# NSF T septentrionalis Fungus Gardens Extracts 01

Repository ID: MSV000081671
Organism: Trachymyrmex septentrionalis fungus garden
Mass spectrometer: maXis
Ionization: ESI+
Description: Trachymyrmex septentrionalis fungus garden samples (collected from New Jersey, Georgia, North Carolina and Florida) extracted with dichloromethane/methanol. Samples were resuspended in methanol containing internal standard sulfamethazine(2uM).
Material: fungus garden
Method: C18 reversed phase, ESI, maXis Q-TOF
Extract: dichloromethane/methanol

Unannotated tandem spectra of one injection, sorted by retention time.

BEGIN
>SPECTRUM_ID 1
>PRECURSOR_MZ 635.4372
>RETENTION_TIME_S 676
635.4432 1000, 603.5109 120, 480.1588 112, 632.6048 104, 633.5094 97,
309.2906 96, 243.1381 93, 580.3639 89, 620.4271 88, 520.3438 82,
621.4135 79, 352.3362 78, 287.2020 77, 502.3280 77, 437.3699 76,
553.5602 74, 523.4725 73, 451.2032 71, 599.3754 69, 501.4060 68,
438.7926 66, 318.2449 61, 308.2849 57, 362.3407 57, 228.1111 56,
297.1773 53, 604.4205 44, 420.0216 41
END

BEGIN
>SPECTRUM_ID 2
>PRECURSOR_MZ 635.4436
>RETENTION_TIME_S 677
635.4421 1000, 620.4201 333, 229.1178 254, 614.4600 154, 243.1455 141,
184.9509 134, 579.4050 123, 337.2672 120, 593.5171 112, 632.4694 112,
241.2250 108, 299.1969 108, 422.3948 104, 564.4326 102, 580.3957 97,
632.3950 95, 633.5962 91, 430.3288 87, 633.5139 87, 253.2467 81,
441.0265 81, 575.3933 81, 551.4681 79, 551.2215 78, 495.2715 73,
632.6100 71, 621.4061 63, 394.3239 60
END

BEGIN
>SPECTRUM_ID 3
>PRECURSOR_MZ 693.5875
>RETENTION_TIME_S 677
437.3393 1000, 438.3429 580, 651.4335 151, 477.0153 95, 658.6019 92,
439.3439 87, 690.5883 83, 366.8868 78, 633.5211 71, 231.2026 66,
661.6359 65, 481.3582 63, 533.4574 63, 691.4684 63, 649.4184 62,
578.4025 60, 360.0215 59, 581.4443 59, 691.9516 56, 302.0542 55,
559.5646 55, 396.2150 54, 665.4009 54, 495.3442 53, 614.9683 49,
416.9479 47, 506.7625 44, 583.4188 43
END

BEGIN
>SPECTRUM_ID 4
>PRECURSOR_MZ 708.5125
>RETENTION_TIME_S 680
551.3278 1000, 607.3917 710, 608.3939 365, 495.2657 282, 663.4430 234,
552.3262 182, 496.2677 128, 664.4507 92, 609.4045 88, 663.4808 76,
664.3105 60, 647.4222 59, 665.4465 55, 624.5805 53, 687.4532 51,
497.2692 50, 619.4067 49, 238.1896 43, 603.6874 43, 239.2298 42
END

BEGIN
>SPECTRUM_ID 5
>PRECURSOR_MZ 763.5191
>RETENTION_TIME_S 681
664.3237 1000, 666.3140 391, 665.3194 348, 608.2584 148, 225.0549 141,
551.3327 118, 496.2811 107, 610.2508 94, 495.2664 88, 663.4536 88,
696.2974 83, 663.3348 80, 719.3850 74, 575.4969 71, 295.2573 69,
647.4207 69, 523.2257 68, 643.1987 68, 685.4553 61, 552.1926 59,
669.6371 59, 712.3916 59, 607.3741 57, 697.3188 56, 698.3115 56,
719.3569 52, 649.2988 48, 671.2134 48
END

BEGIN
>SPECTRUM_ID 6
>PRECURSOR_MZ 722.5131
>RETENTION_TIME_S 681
551.3289 1000, 607.3911 736, 495.2666 678, 685.4373 573, 552.3348 328,
608.3942 274, 663.4556 154, 496.2728 133, 664.4570 118, 553.3378 58,
439.2040 58, 686.4284 40
END

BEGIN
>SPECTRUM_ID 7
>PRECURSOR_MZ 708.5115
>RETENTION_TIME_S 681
551.3276 1000, 607.3889 685, 495.2602 517, 608.3959 483, 552.3270 415,
663.4519 388, 687.4349 152, 439.2020 149, 664.4711 113, 686.4437 96,
553.3292 88, 245.2285 86, 497.2765 82, 648.4496 79, 609.4078 67,
552.3913 65, 609.2592 60, 647.4647 60, 664.6037 56, 665.4637 55,
383.1669 54, 706.5472 52, 496.2775 50, 634.3973 50, 507.3682 48,
665.4932 48, 562.9285 43, 647.4241 43
END

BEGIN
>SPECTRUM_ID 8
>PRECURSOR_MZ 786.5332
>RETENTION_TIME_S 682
551.3278 1000, 607.3912 772, 552.3349 344, 663.4583 256, 495.2657 208,
664.4638 119, 553.3471 112, 608.3917 93, 551.4705 89, 551.4269 75,
666.5986 74, 666.3106 60, 506.1330 58, 647.4105 53, 609.3923 52,
606.5596 50, 324.8369 49, 609.9275 47, 664.3153 47, 767.3587 47,
666.4572 45, 615.4285 44, 668.3049 44, 667.3210 43, 784.1124 43
END

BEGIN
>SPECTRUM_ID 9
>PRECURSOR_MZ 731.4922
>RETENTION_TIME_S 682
687.4449 1000, 686.4389 994, 607.3959 567, 647.4184 409, 688.4454 267,
551.3378 237, 663.4493 236, 691.4155 218, 664.3147 208, 691.8979 198,
648.4138 193, 720.3772 190, 689.4354 161, 495.2552 154, 705.4476 149,
663.2982 127, 661.4304 119, 722.3699 118, 663.3224 108, 721.3727 105,
693.8972 100, 679.4681 91, 690.9138 87, 664.4504 83, 692.9089 83,
649.7180 78, 592.3600 75, 608.2751 71
END

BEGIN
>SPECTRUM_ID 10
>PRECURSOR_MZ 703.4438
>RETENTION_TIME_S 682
685.4341 1000, 686.4401 422, 495.2695 197, 687.4501 149, 520.3925 54,
703.4390 54, 356.0782 49, 607.3943 46
END

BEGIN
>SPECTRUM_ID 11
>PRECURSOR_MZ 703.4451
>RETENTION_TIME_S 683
685.4338 1000, 686.4373 565, 701.4083 102, 687.4440 82, 686.5986 55,
341.0258 52, 373.0813 52, 551.3596 44, 248.0076 43, 287.0011 42
END

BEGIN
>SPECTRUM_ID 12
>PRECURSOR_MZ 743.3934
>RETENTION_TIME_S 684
685.4331 1000, 686.4349 358, 551.3292 117, 599.4904 84, 687.4414 69,
607.3863 63
END

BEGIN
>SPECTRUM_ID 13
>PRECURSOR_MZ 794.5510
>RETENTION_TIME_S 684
607.3875 1000, 551.3292 666, 608.4051 397, 552.3348 261, 664.4607 237,
663.4510 219, 495.2494 151, 755.3552 116, 495.2892 89, 341.0120 85,
440.2198 72, 496.2746 71, 603.4002 71, 711.6354 71, 231.1424 70,
778.8790 70, 217.1673 67, 610.3932 67, 389.2385 65, 736.4126 65,
685.6879 63, 553.3371 62, 474.3623 60, 591.2126 58, 443.2725 56,
551.2753 55, 565.5081 52, 773.3452 51
END

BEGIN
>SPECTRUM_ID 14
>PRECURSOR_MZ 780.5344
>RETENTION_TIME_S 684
551.3272 1000, 607.3907 999, 552.3293 520, 663.4395 387, 608.3971 382,
184.0776 331, 664.4733 287, 495.2645 209, 609.3959 163, 418.9989 134,
497.2752 134, 364.1612 120, 573.3776 109, 360.0341 106, 373.0821 106,
307.2545 102, 361.0206 102, 439.1987 97, 478.9866 94, 553.3592 93,
182.8929 91, 496.2627 89, 680.3219 87, 301.2939 86, 628.3867 84,
780.5341 83, 712.6249 77, 485.8246 76
END

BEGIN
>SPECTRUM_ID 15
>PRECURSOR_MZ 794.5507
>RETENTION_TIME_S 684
607.3875 1000, 551.3256 768, 552.3260 567, 608.3926 565, 663.4553 525,
552.3652 279, 664.4667 235, 609.3936 234, 495.2827 196, 727.3439 145,
248.2096 140, 458.2117 139, 773.3740 134, 775.5460 113, 685.4282 100,
335.2994 97, 755.4679 97, 496.2800 94, 755.3830 92, 774.3325 86,
792.5848 86, 615.4937 83, 791.6380 83, 337.1673 81, 703.0228 81,
762.5991 78, 753.3292 77, 757.3464 75
END

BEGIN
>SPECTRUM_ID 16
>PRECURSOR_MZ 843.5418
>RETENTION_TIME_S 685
565.2397 1000, 503.2429 423, 566.2440 265, 843.5342 181, 841.1681 145,
504.2451 103, 501.2263 100, 178.1143 93, 360.0662 90, 785.6226 90,
179.1249 85, 505.2779 85, 840.1760 83, 251.2296 76, 303.0628 73,
814.5532 73, 182.1863 68, 215.1672 67, 182.1181 65, 723.2509 64,
795.5480 64, 479.3164 63, 619.5210 63, 747.0379 63, 762.5101 59,
491.2223 57, 521.2546 57, 808.5259 57
END

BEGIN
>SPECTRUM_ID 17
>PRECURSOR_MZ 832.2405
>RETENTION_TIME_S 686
355.0698 1000, 415.0375 644, 359.0294 585, 299.0651 584, 221.0841 524,
356.0724 334, 429.0892 279, 281.0526 217, 239.0968 213, 357.0708 206,
373.0789 200, 285.0143 173, 225.0407 169, 344.9693 155, 227.0232 147,
300.0775 144, 496.0130 121, 358.0671 110, 475.9987 97, 829.6223 97,
286.0084 96, 285.2073 95, 301.0569 94, 268.9893 90, 790.9774 90,
829.5536 90, 240.1077 88, 283.0476 88
END

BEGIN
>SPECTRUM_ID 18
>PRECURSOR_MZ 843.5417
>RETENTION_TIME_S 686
565.2471 1000, 503.2401 244, 566.2499 241, 504.2516 110, 521.2521 79,
564.2260 67, 478.2598 62, 602.2524 54, 686.9902 45
END

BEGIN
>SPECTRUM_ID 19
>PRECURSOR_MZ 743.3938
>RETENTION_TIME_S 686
685.4380 1000, 686.4578 412, 741.5173 162, 341.0182 140, 207.1157 134,
326.2756 118, 263.3006 113, 721.6503 111, 602.5220 98, 525.3381 90,
686.3329 85, 687.4453 82, 740.6533 79, 599.5001 78, 601.5279 75,
600.4875 74, 505.1935 71, 478.4156 69, 663.4557 66, 740.0812 66,
687.3940 58, 401.2949 56, 615.3827 52, 208.0965 40
END

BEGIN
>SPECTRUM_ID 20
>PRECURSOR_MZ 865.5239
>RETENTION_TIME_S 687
587.2286 1000, 588.2335 376, 865.5140 205, 237.0787 198, 589.2328 179,
685.4490 136, 606.2642 124, 355.0754 109, 238.0925 101, 281.0414 99,
237.1066 94, 593.2706 93, 811.5504 90, 306.0244 82, 344.9747 81,
372.1009 79, 233.1712 78, 605.2339 77, 357.0639 74, 405.2177 66,
686.4702 66, 803.4566 66, 360.0251 64, 513.1714 62, 808.6122 60,
636.4274 57, 607.1077 54, 359.0235 48
END

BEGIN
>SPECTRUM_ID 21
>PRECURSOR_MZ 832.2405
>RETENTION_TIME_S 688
355.0695 1000, 299.0626 463, 239.0945 357, 356.0699 329, 359.0330 312,
357.0692 299, 415.0378 229, 225.0423 171, 429.0884 168, 416.0456 153,
341.0150 147, 373.0803 136, 360.0276 130, 418.9926 123, 281.0519 117,
503.1052 111, 221.0890 108, 300.0657 108, 417.0368 99, 266.9959 92,
430.0886 92, 285.0047 88, 301.0580 76, 447.1020 68, 227.0437 64,
240.0892 63, 358.0795 62, 489.0473 56
END

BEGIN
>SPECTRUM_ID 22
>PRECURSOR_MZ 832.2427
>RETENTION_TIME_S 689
355.0701 1000, 299.0610 501, 356.0700 306, 239.0966 252, 359.0289 230,
281.0503 191, 415.0372 176, 429.0908 172, 225.0446 144, 357.0678 127,
300.0640 118, 221.0868 91, 341.0180 86, 418.9962 81, 240.0931 81,
489.0630 68, 416.0379 67, 373.0799 67, 344.9778 62, 430.0912 61,
301.0569 58, 417.0356 58, 342.0244 53, 400.9849 50, 226.0421 47,
360.0280 46, 241.0919 42, 326.9652 41
END

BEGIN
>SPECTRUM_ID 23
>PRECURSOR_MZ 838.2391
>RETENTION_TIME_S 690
355.0721 1000, 357.0665 637, 299.0611 631, 356.0668 547, 358.0672 395,
239.0967 389, 286.0165 363, 360.0735 264, 241.0932 247, 283.0446 238,
418.0404 216, 417.0362 213, 359.0230 203, 300.0659 202, 430.0909 191,
221.0834 180, 361.0336 180, 240.0935 178, 287.0121 167, 490.0576 160,
431.0843 147, 267.0016 146, 376.0872 144, 402.0096 135, 360.0208 132,
359.0607 129, 505.0967 128, 281.0615 124
END

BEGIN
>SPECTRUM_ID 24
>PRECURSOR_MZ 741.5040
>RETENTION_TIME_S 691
741.5004 1000, 341.2058 182, 261.1037 158, 561.4738 156, 391.2213 152,
367.7772 137, 553.9973 133, 599.5220 128, 737.4802 126, 353.1838 120,
685.4373 120, 697.4758 111, 464.3186 107, 271.1461 105, 259.2436 100,
600.5118 98, 585.3275 92, 739.5822 92, 609.2979 90, 682.0548 90,
699.2003 86, 661.4374 75, 567.4741 73, 615.5776 70, 707.5297 53,
739.4380 53, 684.5927 51
END

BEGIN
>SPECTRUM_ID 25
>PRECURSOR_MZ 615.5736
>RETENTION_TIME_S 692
615.5786 1000, 559.5203 141, 516.3699 101, 301.0583 98, 330.1654 78,
349.2442 74, 612.4533 68, 325.2787 66, 568.3963 64, 436.9811 62,
183.0295 60, 386.2555 59, 378.9950 55, 595.3282 55, 301.2726 51,
557.0002 51, 218.9995 46, 532.9893 46, 452.3219 37, 575.4692 37,
607.4880 27, 355.4401 25
END

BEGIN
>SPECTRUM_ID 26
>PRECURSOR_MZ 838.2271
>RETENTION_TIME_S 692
357.0752 1000, 356.0722 917, 355.0693 879, 225.0407 861, 299.0597 787,
301.0586 704, 300.0630 694, 221.0858 556, 239.0926 501, 358.0632 460,
417.0322 339, 302.0620 336, 431.0890 323, 227.0451 308, 359.0627 277,
359.0194 257, 377.0816 249, 361.0273 247, 375.0772 231, 285.0099 220,
241.0902 206, 222.0859 201, 240.0918 194, 342.0240 189, 283.0475 180,
362.9950 180, 430.0953 175, 812.8061 173
END

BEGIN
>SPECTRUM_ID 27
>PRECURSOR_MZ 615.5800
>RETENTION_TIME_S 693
615.5734 1000, 612.5435 190, 181.0958 153, 197.0755 141, 516.9882 86,
320.2876 81, 260.9664 75, 339.1482 69, 573.0159 69, 360.0661 65,
612.6362 64, 358.1295 61, 508.2155 60, 366.2303 59, 613.5268 59,
517.4337 53, 613.5576 53, 327.9688 46, 357.0410 45
END

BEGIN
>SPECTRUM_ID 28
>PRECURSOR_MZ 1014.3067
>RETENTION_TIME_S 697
355.0689 1000, 237.0808 635, 429.0863 535, 359.0316 517, 372.1027 341,
371.1071 339, 300.0558 261, 285.0143 252, 227.0166 228, 505.1754 213,
283.0471 200, 281.0474 198, 377.0754 174, 304.0220 170, 203.1297 167,
375.0784 167, 225.0464 159, 239.0930 159, 1011.2927 159, 487.0126 143,
898.7704 143, 357.0796 139, 311.1018 133, 641.5033 133, 299.0708 131,
731.5255 131, 341.0208 130, 221.0781 126
END

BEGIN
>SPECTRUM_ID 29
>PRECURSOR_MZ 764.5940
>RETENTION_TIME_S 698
706.6290 1000, 707.6593 224, 599.4951 195, 487.2620 170, 708.6420 156,
764.5972 127, 762.5757 123, 606.4777 117, 762.6184 117, 195.0031 114,
706.8949 114, 641.4851 112, 641.5198 112, 448.3400 110, 304.0440 104,
328.3049 98, 707.1412 94, 650.4760 91, 494.3516 86, 505.3468 81,
717.4326 81, 719.4541 77, 724.5603 72, 504.2437 66, 760.6608 60,
707.6165 58, 469.2762 43, 720.3578 43
END

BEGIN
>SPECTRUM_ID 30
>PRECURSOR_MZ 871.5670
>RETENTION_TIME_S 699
593.2751 1000, 869.5579 467, 871.5798 427, 594.2849 337, 591.2645 246,
592.2646 126, 534.2423 125, 852.0729 121, 533.2483 106, 531.2460 104,
587.5382 85, 573.2276 84, 532.2316 79, 706.6375 78, 534.0266 76,
791.1053 75, 595.2947 69, 359.0244 66, 189.1655 64, 615.4879 59,
641.5016 59, 563.3724 56, 791.9427 55, 572.3780 54, 570.9683 53,
735.6020 53, 575.2810 51, 853.0768 50
END

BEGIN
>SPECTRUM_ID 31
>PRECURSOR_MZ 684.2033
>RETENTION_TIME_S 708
359.0273 1000, 341.0194 500, 355.0687 436, 360.0295 354, 429.0887 321,
225.0438 314, 239.0935 224, 299.0617 211, 361.0279 202, 285.0083 193,
430.0883 165, 431.0882 148, 356.0726 144, 221.0849 133, 342.0178 128,
418.9956 121, 281.0498 102, 400.9795 91, 357.0667 85, 475.0051 76,
343.0066 72, 344.0127 66, 373.0828 63, 240.0949 54, 300.0585 51,
223.0629 50, 227.0191 48, 286.0180 46
END

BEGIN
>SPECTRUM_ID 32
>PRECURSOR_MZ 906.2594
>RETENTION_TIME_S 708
631.2531 1000, 359.0289 911, 355.0685 743, 625.2632 714, 429.0845 596,
356.0753 571, 903.5563 488, 299.0607 415, 239.0974 407, 430.0917 342,
285.0113 292, 357.0636 253, 613.2357 227, 281.0508 224, 341.0058 210,
415.0331 199, 296.1036 194, 416.0331 190, 343.0137 176, 354.2256 174,
361.0274 171, 587.2570 171, 283.0533 170, 624.2614 166, 538.2584 162,
503.2509 159, 904.6152 159, 632.2606 157
END

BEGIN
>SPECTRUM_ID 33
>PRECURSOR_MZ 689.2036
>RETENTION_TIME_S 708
361.0290 1000, 359.0298 643, 360.0267 607, 357.0680 606, 225.0432 581,
686.4391 469, 343.0136 465, 341.0178 453, 301.0598 442, 239.0937 405,
355.0654 381, 299.0607 355, 342.0204 298, 300.0656 293, 362.0415 290,
362.0231 281, 431.0818 271, 402.9894 268, 227.0480 246, 432.0973 240,
421.9974 229, 421.0001 225, 229.0168 220, 491.0532 213, 429.0903 212,
241.0940 205, 358.0649 205, 240.0961 193
END

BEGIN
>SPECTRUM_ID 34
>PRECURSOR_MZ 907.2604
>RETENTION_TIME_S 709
631.2504 1000, 239.0944 904, 429.0891 845, 355.0687 725, 359.0264 705,
299.0609 698, 430.0882 515, 356.0746 423, 613.2451 329, 225.0460 277,
357.0718 277, 632.2524 261, 400.9778 253, 625.2715 242, 361.0228 230,
904.5978 209, 221.0826 194, 285.0111 183, 360.0340 170, 303.0221 159,
905.5665 151, 555.2377 149, 538.2266 146, 415.0421 143, 432.0907 143,
903.7722 143, 300.0653 138, 626.3051 132
END

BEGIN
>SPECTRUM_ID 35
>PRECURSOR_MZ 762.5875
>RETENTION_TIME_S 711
762.5893 1000, 706.6274 378, 650.4587 223, 408.2039 193, 621.4904 183,
622.4285 172, 703.6198 168, 760.5644 155, 246.1102 153, 427.2226 149,
418.2711 144, 421.2047 127, 185.1381 125, 744.3681 125, 360.0268 121,
346.9928 119, 685.0090 113, 359.0287 108, 759.6429 108, 681.4048 106,
703.4361 104, 760.6853 102, 538.3429 83, 362.1866 81, 661.5191 79,
599.3446 74, 731.5936 74, 599.5093 55
END

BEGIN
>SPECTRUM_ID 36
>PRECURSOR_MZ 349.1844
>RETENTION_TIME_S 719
349.1820 1000, 347.1993 134, 320.2032 129, 347.1649 128, 323.1621 88
END

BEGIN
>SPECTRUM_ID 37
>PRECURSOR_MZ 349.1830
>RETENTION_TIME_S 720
349.1798 1000, 290.0904 116, 347.1613 107, 281.1619 104, 204.0991 96,
305.1520 90, 241.1381 78, 270.2827 75, 263.0919 39
END

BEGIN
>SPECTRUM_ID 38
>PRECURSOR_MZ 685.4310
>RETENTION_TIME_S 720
685.4352 1000, 682.9454 186, 683.6284 153, 609.3799 143, 205.1061 141,
356.0615 122, 343.2195 108, 355.0757 101, 510.9944 99, 656.9648 94,
221.0791 92, 591.4483 92, 622.6083 88, 282.2822 87, 213.1668 82,
683.3600 82, 683.4267 82, 269.9735 81, 507.3474 81, 321.2114 80,
496.2676 77, 239.0898 75, 338.8835 75, 400.9880 75, 500.0412 75,
553.3220 74, 614.5370 72, 611.9213 71
END

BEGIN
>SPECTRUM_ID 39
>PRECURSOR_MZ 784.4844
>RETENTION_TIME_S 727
784.4778 1000, 184.0715 642, 217.1065 195, 505.2547 191, 576.5132 187,
352.9203 180, 450.9235 178, 266.8507 166, 649.3298 164, 254.9802 157,
517.1550 155, 542.7568 148, 749.9693 148, 405.8112 139, 614.8232 139,
781.4016 135, 301.2804 133, 432.1842 133, 216.9244 132, 256.0272 132,
445.8387 132, 248.8853 126, 498.7605 121, 370.9789 119, 372.7070 117,
702.3085 117, 338.2740 115, 186.0804 114
END

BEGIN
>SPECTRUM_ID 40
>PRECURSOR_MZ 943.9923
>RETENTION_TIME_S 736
943.9879 1000, 925.1771 179, 695.0807 171, 573.2974 158, 604.0876 154,
820.6101 150, 721.6508 141, 677.0386 130, 774.3369 124, 477.2750 122,
805.7161 122, 856.9186 122, 485.1738 118, 818.0590 117, 214.9191 115,
714.7143 110, 784.6625 110, 849.5797 107, 672.2590 105, 799.2281 104,
285.9073 103, 495.1527 103, 650.4356 103, 691.8149 101, 353.9428 98,
232.9273 97, 562.0168 95, 597.1786 93
END

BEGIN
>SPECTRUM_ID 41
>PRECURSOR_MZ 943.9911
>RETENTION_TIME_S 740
943.9911 1000, 202.8952 89, 313.0142 69, 759.1321 69, 240.9849 65,
739.1350 65, 224.8759 60, 438.2098 59, 593.8017 56, 870.4401 53,
214.9187 51, 296.9002 50, 504.7451 50, 299.9164 49, 754.1965 47,
589.3369 46, 440.8450 46, 635.6186 46, 596.1039 44, 613.5953 43,
753.6332 41, 890.5812 41, 294.0576 39, 757.6603 39, 888.5256 38,
424.7648 37, 659.7623 36, 891.6470 36
END

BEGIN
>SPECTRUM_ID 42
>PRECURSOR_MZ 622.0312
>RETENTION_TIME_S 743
622.0281 1000, 540.0057 237, 477.9879 157, 558.0367 137, 378.8813 135,
399.7585 119, 505.7114 116, 541.0011 109, 430.7587 108, 446.6980 96,
376.7645 94, 563.6550 91, 578.6641 91, 331.0098 90, 280.9492 89,
556.7205 86, 337.1014 83, 359.9483 83, 389.9261 81, 565.5790 81,
602.7590 81, 252.9054 79, 607.1562 78, 479.1721 76, 487.2253 68,
452.7445 67, 474.7461 65, 232.9289 62
END

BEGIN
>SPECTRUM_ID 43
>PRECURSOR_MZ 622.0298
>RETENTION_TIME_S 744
622.0274 1000, 495.0258 206, 232.9341 147, 319.7804 141, 206.9715 140,
476.7363 137, 539.9987 137, 472.2379 130, 431.7011 127, 485.3140 121,
416.7600 115, 437.7414 107, 517.7074 107, 227.9227 105, 459.7308 105,
393.9733 102, 287.9453 97, 333.1722 97, 375.0044 97, 430.7293 96,
576.5712 87, 349.9313 85, 534.9899 82, 475.9812 78, 469.4428 77,
396.2184 74, 444.2299 74, 540.3060 69
END

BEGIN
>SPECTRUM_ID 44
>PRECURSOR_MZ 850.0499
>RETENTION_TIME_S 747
807.9971 1000, 210.9654 247, 615.6381 206, 809.0175 152, 615.9731 121,
274.9399 112, 667.7908 112, 192.9415 111, 621.6569 109, 697.2835 104,
524.2675 99, 466.8426 98, 760.9729 86, 595.9467 78, 808.1042 75,
771.9102 74, 342.8040 73, 565.7988 71, 640.8220 68, 701.5419 67,
850.0432 67, 685.5275 62, 689.6107 56, 807.9068 56, 768.1753 47
END

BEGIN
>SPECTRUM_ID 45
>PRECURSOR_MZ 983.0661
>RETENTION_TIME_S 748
922.0026 1000, 817.8036 187, 854.3719 183, 922.9907 177, 448.8526 175,
748.9490 150, 735.5930 147, 729.6894 143, 801.8228 135, 240.1012 133,
801.7890 132, 772.8453 127, 715.9775 125, 944.9973 123, 795.9652 117,
815.3332 108, 897.9983 108, 664.4910 107, 760.5092 105, 944.0677 98,
960.5687 98, 820.9529 97, 398.9431 95, 844.3263 92, 885.7667 90,
759.9046 88, 819.5461 83, 958.1348 83
END

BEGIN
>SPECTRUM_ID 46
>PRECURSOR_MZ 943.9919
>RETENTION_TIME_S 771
943.9902 1000, 599.2665 120, 458.7853 111, 699.3021 98, 573.1940 94,
765.8501 88, 681.8341 86, 699.7527 86, 682.6312 83, 723.0481 74,
680.1113 71, 822.7650 71, 353.2221 66, 425.8108 60, 884.6276 55,
680.8411 53, 413.2737 46, 686.4677 34
END

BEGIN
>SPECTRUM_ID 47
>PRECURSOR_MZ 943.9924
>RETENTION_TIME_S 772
944.0001 1000, 248.1238 104, 400.8881 83, 596.8199 77, 789.9985 75,
851.8459 71, 697.6257 69, 769.8308 67, 739.6302 62, 616.8448 61,
766.0592 60, 557.9340 56, 902.9984 54, 783.0208 51, 793.9246 47,
396.8797 45, 580.8298 45, 560.9130 42, 570.7502 37, 632.9474 35,
856.0922 35, 731.8966 32, 859.4260 31
END

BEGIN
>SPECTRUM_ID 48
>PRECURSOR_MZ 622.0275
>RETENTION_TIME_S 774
622.0347 1000, 540.0019 153, 541.0049 151, 317.0559 120, 395.9345 117,
418.8281 115, 291.0143 104, 446.0013 91, 390.8619 90, 402.9935 88,
455.0883 81, 393.9725 80, 517.1366 79, 506.0019 78, 438.7560 75,
543.3980 73, 302.8270 72, 470.9803 68, 351.9538 66, 441.9059 62,
373.0235 60, 354.8989 58, 291.9626 57, 308.8556 57, 405.0377 57,
274.9250 56, 222.9739 53, 506.8230 50
END

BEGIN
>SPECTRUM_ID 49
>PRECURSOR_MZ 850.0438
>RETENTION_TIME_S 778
808.0056 1000, 809.0007 212, 472.3885 168, 540.1620 144, 693.8981 109,
473.2101 108, 719.6908 102, 295.1083 99, 702.8344 84, 433.8300 77,
807.7927 66, 812.9080 66, 625.0073 51
END

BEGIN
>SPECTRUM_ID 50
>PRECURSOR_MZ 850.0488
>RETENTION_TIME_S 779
808.0045 1000, 752.7767 168, 463.8218 122, 744.2365 120, 615.2493 107,
605.9944 104, 675.7320 104, 359.2192 101, 545.9827 98, 584.8320 98,
538.8280 95, 727.7567 87, 632.7556 83, 344.1119 78, 486.8197 78,
702.8352 77, 508.9677 76, 272.8967 71, 808.9928 68, 810.0018 64,
499.8072 57, 536.8254 47, 417.9514 46
END

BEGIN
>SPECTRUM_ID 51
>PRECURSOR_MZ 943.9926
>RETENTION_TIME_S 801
943.9957 1000, 545.9163 104, 609.9468 94, 738.3727 89, 686.2106 83,
697.8687 80, 545.9519 75, 622.4644 75, 790.9001 74, 716.9838 73,
834.8104 56, 614.8077 55, 718.6836 55, 771.7036 53, 815.2166 44,
494.7487 41, 743.7960 41, 810.7011 41, 548.5447 38, 541.8898 37,
780.9516 29
END
